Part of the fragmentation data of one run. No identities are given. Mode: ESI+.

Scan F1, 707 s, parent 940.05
894.550   19,
895.560   26,
896.062   12,
896.565   100,
897.065   88,
897.566   72,
898.062   23,
918.559   16,
919.059   14,
919.566   14

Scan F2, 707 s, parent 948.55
898.021   30,
903.549   32,
904.061   43,
904.558   100,
905.058   97,
905.560   71,
906.062   40,
926.550   43,
927.052   57,
927.553   33

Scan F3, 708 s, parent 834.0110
121.101   23,
123.080   33,
147.116   24,
149.132   32,
161.132   24,
183.138   100,
223.169   77,
263.200   57,
267.232   46,
300.137   29

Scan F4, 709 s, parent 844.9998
751.484   35,
751.985   23,
814.000   28,
814.502   50,
814.999   32,
823.003   65,
823.509   100,
824.008   87,
824.509   55,
825.025   11

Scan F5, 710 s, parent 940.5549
895.560   46,
896.056   43,
896.564   100,
897.064   72,
897.566   61,
898.064   28,
898.565   12,
918.555   16,
919.058   17,
919.559   15

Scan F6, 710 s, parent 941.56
863.422   20,
895.571   20,
896.061   36,
896.564   100,
897.065   88,
897.565   72,
898.067   32,
898.567   20,
918.555   13,
919.060   16

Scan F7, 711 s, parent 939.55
867.016   9,
894.552   14,
895.559   48,
896.057   49,
896.562   100,
897.064   67,
897.564   42,
918.557   14,
919.059   21,
919.560   13

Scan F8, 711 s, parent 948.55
897.027   43,
897.516   43,
904.555   99,
905.065   100,
905.561   81,
906.057   46,
919.506   45,
926.553   61,
927.060   89,
927.564   58

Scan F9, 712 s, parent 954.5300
378.435   8,
473.829   8,
617.116   9,
894.538   10,
909.544   12,
910.559   12,
911.557   42,
912.053   14,
912.569   81,
954.536   100

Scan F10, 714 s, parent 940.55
895.559   18,
896.061   22,
896.564   100,
897.065   97,
897.566   69,
898.066   33,
918.559   21,
919.062   30,
919.560   21,
940.557   18

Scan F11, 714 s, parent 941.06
895.559   13,
896.062   16,
896.564   96,
897.065   100,
897.566   83,
898.066   38,
898.566   17,
918.559   23,
919.059   23,
919.561   24

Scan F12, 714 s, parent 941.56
896.060   17,
896.564   98,
897.065   100,
897.565   84,
898.065   46,
898.564   20,
918.558   19,
919.059   31,
919.561   24,
941.557   12

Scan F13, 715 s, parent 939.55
889.025   10,
889.523   9,
895.556   17,
896.060   16,
896.564   100,
897.065   90,
897.565   50,
918.560   22,
919.059   27,
919.561   13

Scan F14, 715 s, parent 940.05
889.525   13,
895.557   17,
896.060   15,
896.565   99,
897.065   100,
897.566   70,
898.064   29,
918.558   24,
919.060   29,
919.562   19

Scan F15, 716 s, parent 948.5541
897.517   45,
904.564   62,
905.063   94,
905.564   74,
926.558   65,
927.058   100,
927.556   69,
928.059   52,
929.549   56,
930.054   57

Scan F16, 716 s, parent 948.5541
897.526   33,
904.561   99,
905.064   81,
905.563   82,
906.068   39,
926.555   73,
927.057   100,
927.560   90,
928.060   52,
948.551   38

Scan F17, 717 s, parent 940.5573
889.025   10,
889.525   12,
896.565   80,
897.066   100,
897.566   91,
898.066   48,
898.567   19,
918.558   16,
919.060   18,
919.561   17

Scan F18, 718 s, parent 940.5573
895.555   12,
896.067   12,
896.564   100,
897.065   93,
897.565   67,
898.066   41,
898.566   15,
918.559   16,
919.060   14,
919.561   12

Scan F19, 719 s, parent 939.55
889.020   10,
889.523   8,
895.557   21,
896.058   21,
896.563   100,
897.066   89,
897.565   44,
918.560   13,
919.059   15,
919.560   10

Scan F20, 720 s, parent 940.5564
889.521   13,
890.019   11,
896.070   16,
896.563   81,
897.066   100,
897.563   73,
898.065   44,
898.564   20,
919.065   15,
919.552   13

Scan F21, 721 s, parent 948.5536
904.562   80,
905.071   87,
905.566   100,
906.056   52,
906.552   27,
926.563   65,
927.054   62,
927.558   67,
928.053   33,
928.549   27

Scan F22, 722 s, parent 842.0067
183.138   17,
223.169   15,
226.752   6,
263.200   15,
796.497   76,
797.504   13,
811.519   15,
819.020   9,
833.504   11,
840.491   100

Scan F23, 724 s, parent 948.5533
897.020   46,
897.518   40,
904.563   100,
905.064   71,
905.561   58,
906.072   43,
926.556   93,
927.058   79,
927.559   52,
948.563   36

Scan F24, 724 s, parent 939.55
867.529   11,
889.027   12,
889.526   11,
895.555   19,
896.061   17,
896.564   100,
897.066   97,
897.566   56,
898.061   10,
918.560   12

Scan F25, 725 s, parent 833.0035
123.080   11,
183.138   27,
223.169   33,
263.200   11,
267.232   7,
762.150   7,
811.509   8,
823.998   7,
824.511   7,
831.448   100

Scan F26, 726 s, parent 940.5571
867.530   10,
889.523   12,
890.020   11,
896.564   73,
897.066   100,
897.566   71,
898.066   40,
898.568   16,
919.063   12,
919.557   10

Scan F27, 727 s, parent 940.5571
889.526   12,
890.025   13,
896.058   14,
896.565   83,
897.065   100,
897.566   66,
898.065   36,
898.564   15,
919.059   11,
919.557   13

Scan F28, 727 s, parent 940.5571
889.525   15,
895.558   12,
896.066   13,
896.564   92,
897.065   100,
897.566   85,
898.066   31,
918.555   11,
919.055   14,
919.555   12

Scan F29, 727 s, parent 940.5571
889.025   11,
889.525   12,
890.026   11,
896.564   88,
897.065   100,
897.565   75,
898.066   42,
898.565   18,
918.556   11,
919.057   13

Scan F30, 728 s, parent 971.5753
920.042   27,
921.549   19,
927.579   63,
928.085   93,
928.582   74,
929.084   29,
949.576   81,
950.078   88,
950.579   100,
951.075   31

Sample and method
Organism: Theonella swinhoei
Instrument: Q Exactive
Preparation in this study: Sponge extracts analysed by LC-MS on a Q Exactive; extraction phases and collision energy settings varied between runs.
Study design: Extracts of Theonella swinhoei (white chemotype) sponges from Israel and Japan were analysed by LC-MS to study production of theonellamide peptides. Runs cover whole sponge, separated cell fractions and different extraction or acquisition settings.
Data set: Theonella swinhoei (white chemotype)
